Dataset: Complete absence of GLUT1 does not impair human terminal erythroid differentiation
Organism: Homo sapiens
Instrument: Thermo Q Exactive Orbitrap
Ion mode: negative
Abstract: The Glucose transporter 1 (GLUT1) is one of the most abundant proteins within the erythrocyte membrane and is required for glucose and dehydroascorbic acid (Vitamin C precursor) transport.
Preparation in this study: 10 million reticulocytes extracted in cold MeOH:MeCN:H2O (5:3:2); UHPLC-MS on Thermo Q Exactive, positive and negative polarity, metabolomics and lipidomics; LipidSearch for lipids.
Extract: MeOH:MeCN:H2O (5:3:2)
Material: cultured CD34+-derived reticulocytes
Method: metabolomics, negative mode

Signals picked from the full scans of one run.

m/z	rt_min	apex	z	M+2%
437.1270	2.20	8.7e3	-	-
319.2275	2.20	8.2e3	-	-
381.2594	2.20	8.0e3	-	-
619.3484	2.20	6.9e3	-	-
185.1171	2.20	6.6e3	-	-
537.3826	2.20	6.4e3	-	-
849.5958	2.20	5.9e3	-	-
680.5496	2.20	5.8e3	-	-
261.1493	2.20	4.0e3	-	-
597.3432	2.21	1.7e4	-	-
598.3698	2.21	7.1e3	-	-
435.2604	2.21	4.9e3	-	-
507.3110	2.21	1.1e4	-	-
88.0023	2.21	5.9e3	-	-
547.4213	2.21	4.9e3	-	-
263.1649	2.22	2.2e4	-	-
381.1953	2.22	1.5e4	-	-
218.8514	2.22	7.4e3	-	-
247.1697	2.23	4.5e4	-	-
795.5176	2.23	2.9e4	1	-
513.2368	2.23	2.5e4	-	-
293.2119	2.23	1.9e4	-	-
197.1534	2.23	1.9e4	-	-
456.2704	2.23	1.6e4	-	-
405.3035	2.23	1.2e4	-	-
404.2546	2.23	9.9e3	-	-
285.2069	2.23	8.5e3	-	-
391.2882	2.23	4.9e4	1	-
118.9253	2.23	4.9e4	-	-
412.1708	2.23	4.1e4	-	-
467.2314	2.23	4.1e4	-	-
118.9610	2.23	3.8e4	-	-
339.2355	2.23	3.8e4	-	-
405.1221	2.23	3.6e4	-	-
73.0099	2.23	3.5e4	-	-
427.0671	2.23	3.2e4	-	-
134.9925	2.23	1.9e4	-	-
397.2537	2.23	1.7e4	-	-
871.5491	2.23	1.7e4	1	-
136.8615	2.23	1.5e4	-	-
